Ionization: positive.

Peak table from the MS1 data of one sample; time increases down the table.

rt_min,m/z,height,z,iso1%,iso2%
0.70,703.782,2.3e1,-,-,-
0.70,616.831,2.2e1,-,-,-
0.70,898.779,1.6e1,-,-,-
0.71,296.941,5.2e1,-,-,-
0.71,452.896,5.0e1,-,-,-
0.71,612.886,4.2e1,-,-,-
0.71,610.888,3.9e1,-,-,-
0.71,263.931,3.5e1,-,-,-
0.71,556.863,3.4e1,-,-,-
0.71,105.003,3.2e1,-,-,-
0.71,115.988,3.2e1,-,-,-
0.71,496.908,2.6e1,-,-,-
0.71,367.871,2.5e1,-,-,-
0.71,497.906,2.3e1,-,-,-
0.71,783.812,1.7e1,-,-,-
0.71,468.905,1.5e1,-,-,-
0.72,412.916,5.5e1,-,-,-
0.72,100.026,5.3e1,-,-,-
0.72,525.906,4.1e1,-,-,-
0.72,130.016,3.0e1,-,-,-
0.72,450.891,3.0e1,-,-,-
0.72,265.926,2.4e1,-,-,-
0.72,368.875,1.8e1,-,-,-
0.72,203.922,1.7e1,-,-,-
0.72,105.964,1.3e1,-,-,-
0.73,701.782,4.2e1,-,-,-
0.73,301.901,3.6e1,-,-,-
0.73,232.926,3.1e1,-,-,-
0.73,132.997,3.0e1,-,-,-
0.74,149.955,3.0e1,-,-,-
0.74,117.947,3.0e1,-,-,-
0.74,302.895,2.5e1,-,-,-
0.74,145.942,2.3e1,-,-,-
0.74,107.960,1.3e1,-,-,-
0.78,428.819,4.2e1,-,-,-
0.79,1202.419,5.2e1,-,-,-
0.83,350.772,5.3e1,-,-,-
0.85,120.064,4.4e1,-,-,-
0.85,173.020,1.7e1,-,-,-
0.86,185.033,5.1e1,-,-,-
0.86,109.030,1.5e1,-,-,-
0.87,305.964,1.8e1,-,-,-
0.88,118.087,3.0e1,-,-,-
0.89,591.036,5.5e1,-,-,-
0.89,277.031,1.6e1,-,-,-
0.90,197.007,5.6e1,-,-,-
0.94,259.084,3.5e1,-,-,-
0.95,161.091,4.3e1,-,-,-
0.95,115.041,3.3e1,-,-,-
0.95,109.028,3.0e1,-,-,-
0.95,225.017,2.5e1,-,-,-
0.95,133.058,2.3e1,-,-,-
0.96,152.057,5.5e1,-,-,-
0.96,112.049,5.3e1,-,-,-
0.96,134.046,3.8e1,-,-,-
0.96,577.106,3.7e1,-,-,-
0.96,797.132,2.9e1,-,-,-
0.96,362.994,2.9e1,-,-,-
0.96,305.135,1.7e1,-,-,-
0.96,806.177,1.7e1,-,-,-
0.96,102.055,1.2e1,-,-,-
0.97,531.058,3.7e1,-,-,-
0.97,874.079,2.9e1,-,-,-
0.98,130.047,3.7e1,-,-,-
0.98,367.994,2.2e1,-,-,-
0.99,495.017,4.3e1,-,-,-
1.00,265.008,2.8e1,-,-,-
1.01,321.960,2.3e1,-,-,-
1.01,174.888,2.3e1,-,-,-
1.01,364.058,1.1e1,-,-,-
1.02,530.055,1.3e1,-,-,-
1.03,322.966,2.2e1,-,-,-
1.03,315.922,1.5e1,-,-,-
1.03,105.109,1.3e1,-,-,-
1.05,305.994,1.1e1,-,-,-
1.06,157.016,2.7e1,-,-,-
1.06,203.048,1.3e1,-,-,-
1.07,185.004,2.8e1,-,-,-
1.07,369.909,1.1e1,-,-,-
1.07,159.944,1.1e1,-,-,-
1.08,277.030,4.0e1,-,-,-
1.10,321.963,2.8e1,-,-,-
1.10,127.041,1.5e1,-,-,-
1.11,322.963,3.0e1,-,-,-
1.11,367.996,1.4e1,-,-,-
1.12,348.074,3.0e1,-,-,-
1.12,231.965,1.7e1,-,-,-
1.12,101.022,1.5e1,-,-,-
1.12,277.025,3.9e1,-,-,-
1.13,115.038,1.5e1,-,-,-
1.14,362.998,3.0e1,-,-,-
1.16,325.035,2.6e1,-,-,-
1.18,276.120,3.2e1,-,-,-
1.20,114.972,1.3e1,-,-,-
1.21,148.058,1.9e1,-,-,-
1.23,277.032,1.5e1,-,-,-
1.24,115.039,1.4e1,-,-,-
1.25,158.963,2.8e1,-,-,-
1.25,128.951,2.6e1,-,-,-
1.27,152.056,3.6e1,-,-,-
1.28,143.961,1.3e1,-,-,-
1.29,113.965,3.2e1,-,-,-
1.29,145.963,1.4e1,-,-,-
1.30,136.061,4.1e1,-,-,-
1.30,217.128,3.9e1,-,-,-
1.30,261.057,3.8e1,-,-,-
1.30,259.958,1.1e1,-,-,-
1.30,217.953,1.1e1,-,-,-
1.31,261.053,3.8e1,-,-,-
1.31,112.051,2.0e1,-,-,-
1.31,101.022,1.7e1,-,-,-
1.32,136.065,3.8e1,-,-,-
1.32,130.965,2.4e1,-,-,-
1.32,189.040,1.1e1,-,-,-
1.32,186.009,1.1e1,-,-,-
1.34,124.037,2.8e1,-,-,-
1.35,157.018,1.5e1,-,-,-
1.35,113.025,1.2e1,-,-,-
1.37,381.077,2.5e1,-,-,-
1.39,307.036,1.5e1,-,-,-
1.39,143.031,1.4e1,-,-,-
1.39,127.041,1.1e1,-,-,-
1.40,158.963,3.6e1,-,-,-
1.40,148.057,1.7e1,-,-,-
1.40,143.956,1.5e1,-,-,-
1.43,130.047,1.1e1,-,-,-
1.44,141.959,4.5e1,-,-,-
1.44,104.052,4.0e1,-,-,-
1.44,231.008,1.3e1,-,-,-
1.44,152.053,1.0e1,-,-,-
1.45,117.936,9.6e0,-,-,-
1.45,465.975,1.4e1,-,-,-
1.46,130.968,2.4e1,-,-,-
1.47,257.948,1.6e1,-,-,-
1.48,461.973,5.6e1,-,-,-
1.48,141.017,5.2e1,-,-,-
1.48,125.022,5.1e1,-,-,-
1.48,443.958,2.1e1,-,-,-
1.48,329.928,1.2e1,-,-,-
1.49,450.977,5.4e1,-,-,-
1.49,143.032,5.0e1,-,-,-
1.49,113.023,4.9e1,-,-,-
1.49,123.007,2.2e1,-,-,-
1.49,148.061,1.5e1,-,-,-
1.50,673.169,3.7e1,-,-,-
1.50,147.033,3.1e1,-,-,-
1.50,189.121,2.9e1,-,-,-
1.50,436.991,1.7e1,-,-,-
1.51,230.989,3.8e1,-,-,-
1.51,335.945,2.7e1,-,-,-
1.51,385.078,1.2e1,-,-,-
1.51,485.013,1.1e1,-,-,-
1.51,157.014,5.0e1,-,-,-
1.51,263.957,3.6e1,-,-,-
1.51,201.955,2.6e1,-,-,-
1.51,175.025,2.5e1,-,-,-
1.51,248.035,2.5e1,-,-,-
1.51,130.049,1.7e1,-,-,-
1.52,229.153,5.7e1,-,-,-
1.52,201.959,2.6e1,-,-,-
1.52,291.956,2.1e1,-,-,-
1.53,277.030,1.8e1,-,-,-
1.53,643.144,1.5e1,-,-,-
1.54,346.119,2.0e1,-,-,-
1.54,188.093,1.5e1,-,-,-
1.54,117.936,1.0e1,-,-,-
1.56,130.968,3.6e1,-,-,-
1.56,166.071,3.0e1,-,-,-
1.56,128.951,2.9e1,-,-,-
1.59,130.047,1.8e1,-,-,-
1.59,104.105,1.3e1,-,-,-
1.59,115.040,1.1e1,-,-,-
1.60,111.027,1.2e1,-,-,-
1.60,117.936,1.0e1,-,-,-
1.61,202.956,1.2e1,-,-,-
1.62,130.052,3.0e1,-,-,-
1.62,211.958,1.4e1,-,-,-
1.63,187.944,1.2e1,-,-,-
1.63,102.090,1.0e1,-,-,-
1.64,114.968,1.0e1,-,-,-
1.65,186.961,1.3e1,-,-,-
1.67,104.105,1.4e1,-,-,-
1.67,166.060,3.6e1,-,-,-
1.67,182.079,2.3e1,-,-,-
1.68,117.937,1.2e1,-,-,-
1.69,147.045,1.4e1,-,-,-
1.70,322.578,1.7e1,-,-,-
1.70,186.955,1.5e1,-,-,-
1.71,121.065,1.9e1,-,-,-
1.72,143.961,1.8e1,-,-,-
1.73,124.050,2.5e1,-,-,-
1.74,330.061,2.1e1,-,-,-
1.77,129.016,1.1e1,-,-,-
1.78,141.959,5.0e1,-,-,-
1.78,128.954,3.0e1,-,-,-
1.79,111.028,1.3e1,-,-,-
1.80,323.079,1.6e1,-,-,-
1.82,514.131,4.4e1,-,-,-
1.82,115.960,9.8e0,-,-,-
1.83,313.572,1.6e1,-,-,-
1.83,635.192,1.7e1,-,-,-
1.85,114.972,1.6e1,-,-,-
1.86,229.154,4.9e1,1,12,-
1.89,538.128,4.4e1,-,-,-
1.89,119.050,4.3e1,-,-,-
1.89,298.564,3.9e1,2,28,-
1.89,381.080,1.4e1,-,-,-
1.89,666.073,5.0e1,1,53,-
1.89,269.157,4.3e1,-,-,-
1.89,137.075,3.1e1,-,-,-
1.90,152.055,5.5e1,-,-,-
1.90,189.956,4.5e1,-,-,-
1.90,360.994,1.8e1,-,-,-
1.90,159.023,1.1e1,-,-,-
1.90,535.190,1.0e1,-,-,-
1.90,171.995,1.0e1,-,-,-
1.91,213.983,2.5e1,-,-,-
1.92,241.155,5.0e1,-,-,-
1.92,219.049,1.0e1,-,-,-
1.93,113.962,3.1e1,-,-,-
1.94,169.015,3.5e1,-,-,-
1.94,170.045,3.5e1,-,-,-
1.96,462.252,3.0e1,-,-,-
1.98,260.157,3.8e1,-,-,-
1.99,121.064,1.7e1,-,-,-
2.00,113.965,4.1e1,-,-,-
2.00,241.152,4.2e1,-,-,-
2.01,649.211,2.0e1,-,-,-
2.01,484.108,1.1e1,-,-,-
2.03,233.151,2.8e1,-,-,-
2.06,288.202,2.1e1,-,-,-
2.07,111.016,1.1e1,-,-,-
2.08,186.082,1.9e1,-,-,-
2.11,111.021,2.1e1,-,-,-
2.11,113.965,4.7e1,-,-,-
2.11,241.151,1.8e1,-,-,-
2.12,322.078,1.1e1,-,-,-
2.16,139.026,1.5e1,-,-,-
2.17,112.959,1.2e1,-,-,-
2.18,478.111,2.1e1,-,-,-
2.18,123.043,1.8e1,-,-,-
2.19,145.931,1.6e1,-,-,-
2.21,114.972,1.0e1,-,-,-
2.24,117.935,1.5e1,-,-,-
2.25,269.111,2.2e1,-,-,-
2.25,143.959,1.3e1,-,-,-
2.26,141.960,4.3e1,-,-,-
2.26,186.955,1.9e1,-,-,-
2.26,114.969,1.4e1,-,-,-
2.27,335.132,3.6e1,-,-,-
2.35,128.952,5.2e1,-,-,-
2.35,283.127,4.3e1,-,-,-
2.37,179.052,1.3e1,-,-,-
2.38,141.959,4.1e1,-,-,-
2.38,111.022,1.8e1,-,-,-
2.38,236.937,9.6e0,-,-,-
2.40,217.154,3.6e1,-,-,-
2.41,117.934,1.1e1,-,-,-
2.42,535.130,1.3e1,-,-,-
2.43,115.968,1.0e1,-,-,-
2.44,169.046,1.4e1,-,-,-
2.44,260.190,1.1e1,-,-,-
2.45,179.046,1.0e1,-,-,-
2.45,139.027,1.0e1,-,-,-
2.47,186.958,2.4e1,-,-,-
2.50,111.018,2.0e1,-,-,-
2.50,114.971,1.3e1,-,-,-
2.52,219.964,1.7e1,-,-,-
2.56,149.058,4.8e1,-,-,-
2.56,107.048,3.0e1,-,-,-
2.56,745.370,1.5e1,-,-,-
2.56,452.170,1.0e1,-,-,-
2.58,338.100,1.1e1,-,-,-
2.59,434.165,1.8e1,-,-,-
2.60,137.062,2.6e1,-,-,-
2.60,311.124,2.3e1,-,-,-
2.60,112.957,1.1e1,-,-,-
2.61,117.941,1.0e1,-,-,-
2.62,368.096,2.3e1,-,-,-
2.62,111.982,1.4e1,-,-,-
2.63,332.185,1.5e1,-,-,-
2.63,159.965,1.0e1,-,-,-
2.66,369.997,3.8e1,-,-,-
2.66,169.048,2.4e1,-,-,-
2.66,157.131,1.0e1,-,-,-
2.67,115.965,1.2e1,-,-,-
2.67,157.135,1.0e1,-,-,-
2.69,112.016,1.0e1,-,-,-
2.71,156.965,1.1e1,-,-,-
2.71,308.089,3.7e1,-,-,-
2.72,112.955,1.4e1,-,-,-
2.73,404.151,3.8e1,-,-,-
2.73,111.979,1.4e1,-,-,-
2.75,114.971,1.6e1,-,-,-
2.78,115.962,1.1e1,-,-,-
2.79,404.145,3.7e1,-,-,-
2.79,159.028,2.4e1,-,-,-
2.85,117.939,1.1e1,-,-,-
2.87,233.148,5.3e1,-,-,-
2.87,132.101,1.3e1,-,-,-
2.87,145.932,1.1e1,-,-,-
2.90,112.959,1.3e1,-,-,-
2.91,186.958,2.4e1,-,-,-
2.91,110.016,1.0e1,-,-,-
2.98,154.985,1.5e1,-,-,-
2.98,193.924,1.0e1,-,-,-
2.99,111.018,2.1e1,-,-,-
3.04,111.021,2.2e1,-,-,-
3.04,186.957,2.7e1,-,-,-
3.05,115.966,1.0e1,-,-,-
3.07,154.991,1.2e1,-,-,-
3.07,117.937,1.1e1,-,-,-
3.08,114.968,1.3e1,-,-,-
3.09,231.171,5.6e1,-,-,-
3.10,141.959,4.3e1,-,-,-
3.12,110.016,1.3e1,-,-,-
3.12,114.974,1.2e1,-,-,-
3.13,757.165,2.5e1,-,-,-
3.13,111.980,1.1e1,-,-,-
3.15,128.952,4.2e1,-,-,-
3.15,700.146,4.6e1,-,-,-
3.15,112.961,1.1e1,-,-,-
3.17,111.023,2.0e1,-,-,-
3.18,113.964,5.6e1,-,-,-
3.19,130.066,1.1e1,-,-,-
3.19,115.964,1.0e1,-,-,-
3.20,190.072,2.3e1,-,-,-
3.20,192.063,1.5e1,-,-,-
3.21,159.098,1.2e1,-,-,-
3.21,169.976,1.2e1,-,-,-
3.23,207.065,1.8e1,-,-,-
3.23,139.027,1.3e1,-,-,-
3.24,484.035,1.4e1,-,-,-
3.26,237.119,2.7e1,-,-,-
3.26,177.054,1.0e1,-,-,-
3.26,111.016,2.1e1,-,-,-
3.27,562.243,5.6e1,-,-,-
3.27,727.211,2.4e1,-,-,-
3.29,114.973,2.0e1,-,-,-
3.30,111.019,2.6e1,-,-,-
3.33,171.063,1.2e1,-,-,-
3.35,261.144,3.4e1,-,-,-
3.35,115.962,1.1e1,-,-,-
3.38,361.111,1.0e1,-,-,-
3.38,112.963,1.0e1,-,-,-
3.39,662.101,1.0e1,-,-,-
3.40,128.952,4.6e1,-,-,-
3.40,112.017,1.5e1,-,-,-
3.40,114.968,1.2e1,-,-,-
3.41,551.909,1.7e1,-,-,-
3.41,115.967,1.0e1,-,-,-
3.41,129.041,1.0e1,-,-,-
3.42,100.506,1.2e1,-,-,-
3.45,157.999,9.5e0,-,-,-
3.46,111.017,2.9e1,-,-,-
3.46,787.227,2.2e1,-,-,-
3.47,112.956,1.1e1,-,-,-
3.48,145.932,1.3e1,-,-,-
3.48,169.980,1.1e1,-,-,-
3.49,141.959,3.5e1,-,-,-
3.50,111.019,2.4e1,-,-,-
3.52,112.012,9.6e0,-,-,-
3.53,433.227,1.7e1,-,-,-
3.53,130.160,1.0e1,-,-,-
3.54,115.966,1.2e1,-,-,-
3.55,111.983,1.6e1,-,-,-
3.56,112.016,1.0e1,-,-,-
3.59,457.103,1.6e1,-,-,-
3.60,694.073,4.4e1,-,-,-
3.60,695.073,3.7e1,-,-,-
3.60,612.116,1.7e1,-,-,-
3.60,115.962,1.5e1,-,-,-
3.61,603.125,4.7e1,1,30,-
3.64,130.160,1.6e1,-,-,-
3.66,177.055,5.0e1,-,-,-
3.67,449.103,4.9e1,-,-,-
3.67,444.209,2.4e1,-,-,-
3.67,295.155,2.3e1,-,-,-
3.67,565.156,1.1e1,-,-,-
3.68,467.115,4.3e1,-,-,-
3.69,293.119,1.9e1,-,-,-
3.70,110.018,1.0e1,-,-,-
3.70,147.047,2.3e1,-,-,-
3.70,406.157,1.1e1,-,-,-
3.71,743.216,1.8e1,-,-,-
3.72,401.154,3.5e1,-,-,-
3.73,407.178,1.1e1,-,-,-
3.75,111.988,1.2e1,-,-,-
3.76,141.961,3.4e1,-,-,-
3.76,115.965,1.4e1,-,-,-
3.77,111.021,2.7e1,-,-,-
3.79,265.157,5.7e1,-,-,-
3.79,924.117,1.4e1,-,-,-
3.79,732.024,1.1e1,-,-,-
3.79,565.167,1.0e1,-,-,-
3.80,1216.210,5.3e1,-,-,-
3.80,608.598,3.8e1,1,58,-
3.80,1795.338,3.1e1,-,-,-
3.80,581.874,2.6e1,-,-,-
3.81,614.137,4.7e1,-,-,-
